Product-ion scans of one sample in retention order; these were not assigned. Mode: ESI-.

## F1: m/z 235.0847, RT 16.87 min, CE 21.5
{"mz": [68.949,68.954,89.924,90.932,102.932,118.107,128.985,145.016,146.959,161.892,174.008,179.015,183.796,202.940], "intensity": [100,72,8,21,14,6,9,43,17,11,7,6,7,10]}

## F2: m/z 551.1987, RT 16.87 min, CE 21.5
{"mz": [68.994,71.092,71.096,71.099,112.984], "intensity": [10,10,5,6,100]}

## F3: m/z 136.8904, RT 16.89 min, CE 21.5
{"mz": [93.033,136.890], "intensity": [23,100]}

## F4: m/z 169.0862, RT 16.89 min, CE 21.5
{"mz": [69.920,97.064,125.060,125.096,169.086], "intensity": [67,12,15,100,45]}

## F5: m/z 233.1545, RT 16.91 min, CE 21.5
{"mz": [68.894,68.898,83.049,188.943,200.939,233.154], "intensity": [14,8,1,1,1,100]}

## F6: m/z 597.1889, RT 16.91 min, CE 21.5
{"mz": [100.932,112.984,115.919,158.974], "intensity": [19,12,48,100]}

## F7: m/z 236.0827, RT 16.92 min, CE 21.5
{"mz": [91.930,103.919,107.925,145.930,146.958,174.009,176.024,178.040,190.806,203.940,236.083], "intensity": [22,25,15,9,11,27,76,100,9,11,24]}

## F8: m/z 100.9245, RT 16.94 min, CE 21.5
{"mz": [99.924,100.899,100.925,100.932], "intensity": [29,1,27,100]}

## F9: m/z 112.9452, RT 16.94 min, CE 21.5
{"mz": [68.994], "intensity": [100]}

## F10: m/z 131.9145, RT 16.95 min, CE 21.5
{"mz": [99.924,100.932,115.919], "intensity": [6,6,100]}

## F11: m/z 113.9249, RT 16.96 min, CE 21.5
{"mz": [68.994,69.998,97.930,113.925], "intensity": [41,33,13,100]}

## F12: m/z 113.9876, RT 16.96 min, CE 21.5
{"mz": [68.994,69.998,97.930,113.988], "intensity": [100,89,33,15]}

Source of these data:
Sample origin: Solanum lycopersicum
Mass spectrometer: Thermo Q Exactive Plus Orbitrap
Material: roots
Strain: Moneymaker
Extract: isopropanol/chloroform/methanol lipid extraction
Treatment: hypoxia (48 h waterlogging)
Method: C30 reversed phase, negative mode
Sample: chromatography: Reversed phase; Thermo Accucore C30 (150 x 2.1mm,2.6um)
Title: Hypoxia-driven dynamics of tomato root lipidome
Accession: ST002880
